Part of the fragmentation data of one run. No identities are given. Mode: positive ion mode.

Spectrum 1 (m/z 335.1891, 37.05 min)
# abundant, >30%
229.0021 227.0228 211.0279
# less abundant, 5-30%
335.1902 283.0854 267.0905 247.0129 230.0025 228.0237 214.9863 213.0072 210.9928 197.0123 166.9864
# low abundance, <5%
212.0280 209.0121 194.9970 168.9822 149.0237 116.0533 57.0708

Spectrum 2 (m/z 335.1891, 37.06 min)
# abundant, >30%
229.0021 227.0228 211.0278
# less abundant, 5-30%
335.1893 283.0861 267.0906 247.0129 230.0025 228.0235 214.9860 213.0071 212.0285 210.9940 197.0121 166.9865
# low abundance, <5%
214.0069 209.0114 168.9819

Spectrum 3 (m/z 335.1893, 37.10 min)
# abundant, >30%
229.0021 227.0228 211.0279
# less abundant, 5-30%
335.1897 283.0856 267.0905 247.0127 230.0023 228.0231 214.9864 213.0072 210.9918 197.0122
# low abundance, <5%
212.0284 209.0119 168.9819 166.9864 57.0707

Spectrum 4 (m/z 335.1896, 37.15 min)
# abundant, >30%
229.0021 227.0228 211.0278
# less abundant, 5-30%
335.1890 283.0860 267.0903 247.0125 230.0021 228.0230 213.0073 212.0287 210.9931 197.0127 194.9962
# low abundance, <5%
214.9866 209.0124

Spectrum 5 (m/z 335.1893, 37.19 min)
# abundant, >30%
229.0021 227.0229 211.0279
# less abundant, 5-30%
267.0895 247.0124 230.0018 228.0237 214.9868 213.0071 210.9938 197.0124
# low abundance, <5%
335.1893 283.0851 212.0276 209.0122 194.9963 168.9821 166.9862 149.0241 57.0707

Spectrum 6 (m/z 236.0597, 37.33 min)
# abundant, >30%
172.1160 116.0534 57.0708
# less abundant, 5-30%
236.0583 193.1013 166.0867 59.9911
# low abundance, <5%
221.0508 179.0864 173.1191 117.0567 109.1020 69.0708

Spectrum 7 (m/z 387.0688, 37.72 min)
# abundant, >30%
156.1388 57.0708
# less abundant, 5-30%
100.0764

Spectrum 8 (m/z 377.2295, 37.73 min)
# abundant, >30%
156.1388 57.0708
# less abundant, 5-30%
100.0765

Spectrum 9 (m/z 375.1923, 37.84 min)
# abundant, >30%
375.1935 203.0769 172.1160 116.0534 57.0708
# less abundant, 5-30%
260.1472 245.1246 171.1048 59.9911
# low abundance, <5%
204.0816 173.1189

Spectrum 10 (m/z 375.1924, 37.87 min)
# abundant, >30%
203.0770 172.1160 116.0535 57.0708
# less abundant, 5-30%
375.1937 260.1475 245.1238 189.0613 171.1046 59.9912
# low abundance, <5%
246.0417 204.0817 188.0536 173.1190

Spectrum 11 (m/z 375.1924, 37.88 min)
# abundant, >30%
203.0769 172.1160 116.0535 57.0708
# less abundant, 5-30%
375.1938 260.1473 245.1241 189.0612 188.0533 171.1047 59.9911
# low abundance, <5%
204.0818 173.1189

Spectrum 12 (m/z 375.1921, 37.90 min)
# abundant, >30%
203.0770 172.1160 116.0535 57.0708
# less abundant, 5-30%
375.1941 260.1474 245.1239 189.0614 171.1048 59.9912
# low abundance, <5%
246.0409 204.0830 173.1191

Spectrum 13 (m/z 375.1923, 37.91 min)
# abundant, >30%
203.0770 172.1160 116.0535
# less abundant, 5-30%
375.1939 260.1475 245.1240 189.0614 171.1049 59.9911 57.0708
# low abundance, <5%
246.0411 204.0819 188.0534 173.1195

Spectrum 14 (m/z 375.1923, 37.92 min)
# abundant, >30%
203.0770 172.1160 116.0535 57.0708
# less abundant, 5-30%
375.1940 260.1474 245.1241 189.0616 173.1193 171.1046 59.9911
# low abundance, <5%
204.0832 188.0535

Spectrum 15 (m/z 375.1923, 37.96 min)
# abundant, >30%
375.1942 203.0769 172.1160 116.0535 57.0708
# less abundant, 5-30%
260.1475 245.1238 171.1049 59.9912
# low abundance, <5%
204.0824 189.0604 173.1193

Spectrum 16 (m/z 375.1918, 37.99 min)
# abundant, >30%
203.0770 172.1160 116.0535
# less abundant, 5-30%
375.1936 260.1476 245.1234 189.0606 171.1048 59.9911 57.0708
# low abundance, <5%
246.0409 204.0827 188.0533 173.1189

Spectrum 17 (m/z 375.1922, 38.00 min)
# abundant, >30%
375.1938 203.0770 172.1160 116.0535
# less abundant, 5-30%
260.1474 245.1239 189.0613 171.1048 59.9911 57.0708
# low abundance, <5%
204.0818 188.0534 173.1196

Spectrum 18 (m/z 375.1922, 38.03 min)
# abundant, >30%
375.1940 203.0771 172.1160 116.0535 57.0708
# less abundant, 5-30%
260.1465 245.1237 189.0616 171.1046 59.9912
# low abundance, <5%
204.0816 173.1194

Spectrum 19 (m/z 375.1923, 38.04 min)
# abundant, >30%
203.0770 172.1160 116.0535
# less abundant, 5-30%
375.1942 260.1473 245.1238 189.0613 173.1195 171.1047 59.9912 57.0708
# low abundance, <5%
204.0814 188.0536

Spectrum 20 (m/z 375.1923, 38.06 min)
# abundant, >30%
203.0768 172.1159 116.0534
# less abundant, 5-30%
375.1938 260.1478 245.1235 171.1046 59.9911 57.0708

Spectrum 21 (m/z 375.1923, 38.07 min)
# abundant, >30%
375.1938 203.0769 172.1160 116.0535
# less abundant, 5-30%
260.1476 245.1241 189.0615 173.1196 171.1048 59.9911 57.0708
# low abundance, <5%
246.0412 204.0810

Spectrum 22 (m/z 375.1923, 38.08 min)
# abundant, >30%
375.1938 203.0769 172.1160 116.0534 57.0708
# less abundant, 5-30%
260.1476 245.1239 189.0614 171.1048 59.9911
# low abundance, <5%
246.0407 204.0813 188.0532 173.1193

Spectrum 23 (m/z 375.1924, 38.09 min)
# abundant, >30%
203.0768 172.1160 116.0535 57.0708
# less abundant, 5-30%
375.1942 260.1477 245.1237 204.0827 189.0615 171.1047 59.9911
# low abundance, <5%
246.0401

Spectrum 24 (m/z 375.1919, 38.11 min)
# abundant, >30%
375.1940 203.0769 172.1160 116.0534
# less abundant, 5-30%
260.1473 245.1237 173.1193 171.1049 59.9911 57.0708
# low abundance, <5%
246.0404 204.0812 189.0609

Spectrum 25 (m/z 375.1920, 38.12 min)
# abundant, >30%
375.1940 203.0769 172.1160 116.0535
# less abundant, 5-30%
260.1473 245.1238 189.0616 171.1049 59.9911 57.0708
# low abundance, <5%
246.0414 204.0831 173.1192

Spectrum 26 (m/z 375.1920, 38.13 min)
# abundant, >30%
375.1939 203.0768 172.1160 116.0534
# less abundant, 5-30%
260.1480 245.1236 189.0605 171.1048 59.9911 57.0708
# low abundance, <5%
204.0840 188.0538 173.1193

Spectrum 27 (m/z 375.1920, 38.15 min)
# abundant, >30%
203.0770 172.1160 116.0535
# less abundant, 5-30%
375.1942 260.1474 245.1238 189.0609 171.1048 59.9911 57.0708
# low abundance, <5%
204.0808 188.0531 173.1195 117.0564

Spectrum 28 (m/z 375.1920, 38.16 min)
# abundant, >30%
375.1939 203.0768 172.1160 116.0534
# less abundant, 5-30%
260.1476 245.1237 189.0611 171.1045 59.9912 57.0708
# low abundance, <5%
246.0394 204.0822 188.0532 173.1196

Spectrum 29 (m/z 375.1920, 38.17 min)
# abundant, >30%
203.0769 172.1160 116.0535 57.0708
# less abundant, 5-30%
375.1941 260.1473 245.1238 189.0614 171.1047 59.9912
# low abundance, <5%
246.0415 204.0817 188.0533 173.1193

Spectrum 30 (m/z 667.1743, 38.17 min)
# abundant, >30%
369.0555 203.0769 202.0691
# less abundant, 5-30%
188.0532 148.0757
# low abundance, <5%
321.0508

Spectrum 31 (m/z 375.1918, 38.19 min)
# abundant, >30%
203.0769 172.1160 116.0535
# less abundant, 5-30%
375.1944 260.1472 245.1238 189.0615 173.1196 171.1046 59.9912 57.0708
# low abundance, <5%
204.0814 188.0531

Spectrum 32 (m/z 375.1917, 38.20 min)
# abundant, >30%
203.0769 172.1160 116.0535 57.0708
# less abundant, 5-30%
375.1940 260.1476 245.1238 189.0614 171.1047 59.9911
# low abundance, <5%
246.0418 204.0820 202.0693 188.0532 173.1199

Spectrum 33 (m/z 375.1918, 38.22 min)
# abundant, >30%
375.1943 203.0769 172.1160 116.0535
# less abundant, 5-30%
260.1474 245.1239 171.1048 59.9912 57.0708
# low abundance, <5%
204.0829 189.0611 173.1193

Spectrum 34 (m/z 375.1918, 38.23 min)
# abundant, >30%
203.0767 172.1160 116.0534 57.0708
# less abundant, 5-30%
375.1932 260.1470 245.1233 171.1046 59.9911
# low abundance, <5%
204.0817 173.1192

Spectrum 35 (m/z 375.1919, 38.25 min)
# abundant, >30%
375.1942 203.0768 172.1159 116.0534
# less abundant, 5-30%
260.1472 245.1240 189.0612 171.1046 59.9911 57.0708
# low abundance, <5%
246.0411 204.0838 173.1195

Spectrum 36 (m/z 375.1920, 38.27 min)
# abundant, >30%
375.1940 203.0768 172.1160 116.0534
# less abundant, 5-30%
260.1473 245.1241 173.1194 171.1047 59.9912 57.0708
# low abundance, <5%
204.0836 189.0616

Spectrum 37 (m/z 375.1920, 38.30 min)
# abundant, >30%
203.0768 172.1160 116.0534 57.0708
# less abundant, 5-30%
375.1944 260.1474 245.1239 189.0612 173.1196 171.1047 59.9911
# low abundance, <5%
246.0407 204.0815 202.0687 188.0534

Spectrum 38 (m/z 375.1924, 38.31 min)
# abundant, >30%
203.0769 172.1160 116.0534
# less abundant, 5-30%
375.1947 260.1476 245.1240 189.0614 171.1047 59.9911 57.0708
# low abundance, <5%
246.0412 204.0827 202.0695 188.0530 173.1195

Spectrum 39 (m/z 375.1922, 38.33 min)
# abundant, >30%
203.0768 172.1160 116.0534 57.0708
# less abundant, 5-30%
375.1944 260.1473 245.1241 204.0828 189.0613 173.1193 171.1047 59.9911
# low abundance, <5%
359.1522 246.0414 202.0686 188.0534

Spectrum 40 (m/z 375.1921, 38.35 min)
# abundant, >30%
203.0767 172.1161 116.0534 57.0708
# less abundant, 5-30%
375.1946 260.1474 245.1237 189.0614 188.0533 171.1048 59.9911
# low abundance, <5%
204.0821 202.0691 173.1192 117.0567

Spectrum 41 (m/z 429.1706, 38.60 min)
# abundant, >30%
204.0882 172.1160 116.0534 57.0708
# less abundant, 5-30%
236.0589 224.0752 89.0427 59.9912
# low abundance, <5%
209.0510 173.1193 128.1438

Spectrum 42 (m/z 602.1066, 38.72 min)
# abundant, >30%
356.1351 327.1084 186.0919
# less abundant, 5-30%
397.0140 371.1587 370.1506 357.1381 328.1114 202.0865
# low abundance, <5%
435.1214 355.1285

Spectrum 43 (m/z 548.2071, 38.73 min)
# abundant, >30%
172.1159 148.0761 116.0534
# less abundant, 5-30%
183.0355 57.0708
# low abundance, <5%
179.0394 149.0799 59.9912

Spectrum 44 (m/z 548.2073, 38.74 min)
# abundant, >30%
172.1158 148.0761 116.0536
# less abundant, 5-30%
183.0354 59.9911 57.0707
# low abundance, <5%
151.0447 149.0793

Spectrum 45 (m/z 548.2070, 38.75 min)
# abundant, >30%
172.1160 148.0762 116.0535
# less abundant, 5-30%
183.0355 151.0452 57.0708
# low abundance, <5%
179.0403 149.0796 59.9911

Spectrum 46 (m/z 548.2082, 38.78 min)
# abundant, >30%
172.1161 148.0762 116.0535
# less abundant, 5-30%
183.0356 151.0453 149.0791 59.9911 57.0708
# low abundance, <5%
179.0398

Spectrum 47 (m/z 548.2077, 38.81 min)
# abundant, >30%
172.1159 148.0761 116.0534
# less abundant, 5-30%
183.0354 59.9912 57.0708
# low abundance, <5%
179.0405 151.0455 149.0795

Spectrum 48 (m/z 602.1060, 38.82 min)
# abundant, >30%
356.1352 327.1084 186.0919
# less abundant, 5-30%
371.1585 370.1514 357.1384 328.1119 202.0865
# low abundance, <5%
435.1206 397.0150 355.1254 187.0953

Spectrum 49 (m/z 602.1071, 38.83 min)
# abundant, >30%
356.1350 327.1085 186.0920
# less abundant, 5-30%
371.1581 370.1506 357.1382 328.1115 202.0865
# low abundance, <5%
435.1223 397.0157 355.1265

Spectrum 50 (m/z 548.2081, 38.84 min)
# abundant, >30%
172.1159 148.0761 116.0534
# less abundant, 5-30%
183.0354 59.9911 57.0708
# low abundance, <5%
179.0405 151.0456 149.0798

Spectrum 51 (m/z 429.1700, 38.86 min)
# abundant, >30%
204.0882 172.1160 116.0535 57.0708
# less abundant, 5-30%
224.0741 209.0504 89.0425 59.9911
# low abundance, <5%
236.0596 173.1185 128.1432

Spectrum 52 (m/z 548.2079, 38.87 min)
# abundant, >30%
172.1160 148.0762 116.0534
# less abundant, 5-30%
183.0356 59.9911 57.0708
# low abundance, <5%
151.0456 149.0797

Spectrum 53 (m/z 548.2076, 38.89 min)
# abundant, >30%
172.1160 148.0762 116.0535
# less abundant, 5-30%
183.0354 179.0407 151.0456 59.9912 57.0708
# low abundance, <5%
149.0794

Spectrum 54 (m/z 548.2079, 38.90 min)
# abundant, >30%
172.1159 148.0761 116.0535
# less abundant, 5-30%
183.0354 151.0455 59.9911 57.0708
# low abundance, <5%
179.0405 149.0799

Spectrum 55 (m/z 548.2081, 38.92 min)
# abundant, >30%
172.1159 148.0761 116.0534
# less abundant, 5-30%
183.0354 151.0455 59.9912 57.0708
# low abundance, <5%
280.1850 179.0405 149.0795

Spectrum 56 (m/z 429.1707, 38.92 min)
# abundant, >30%
204.0880 172.1159 116.0535 57.0708
# less abundant, 5-30%
236.0584 224.0746 209.0512 89.0426 59.9911
# low abundance, <5%
174.0913 173.1190 128.1442 55.0552

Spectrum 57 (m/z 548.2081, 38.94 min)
# abundant, >30%
172.1160 148.0761 116.0534
# less abundant, 5-30%
183.0355 151.0452 149.0792 59.9912 57.0708
# low abundance, <5%
280.1853 179.0399

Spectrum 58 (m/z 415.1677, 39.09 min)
# abundant, >30%
172.1159 116.0534 57.0708
# less abundant, 5-30%
59.9911

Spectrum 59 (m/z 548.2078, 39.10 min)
# abundant, >30%
172.1159 148.0761 116.0534
# less abundant, 5-30%
280.1847 183.0354 59.9911 57.0708
# low abundance, <5%
179.0407 151.0456 149.0796

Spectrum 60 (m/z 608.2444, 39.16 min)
# abundant, >30%
373.1776
# less abundant, 5-30%
374.1804 317.1147 172.1159 116.0534 57.0708
# low abundance, <5%
59.9911

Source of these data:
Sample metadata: run type: blank; method: hydroxyl derivatization
Title: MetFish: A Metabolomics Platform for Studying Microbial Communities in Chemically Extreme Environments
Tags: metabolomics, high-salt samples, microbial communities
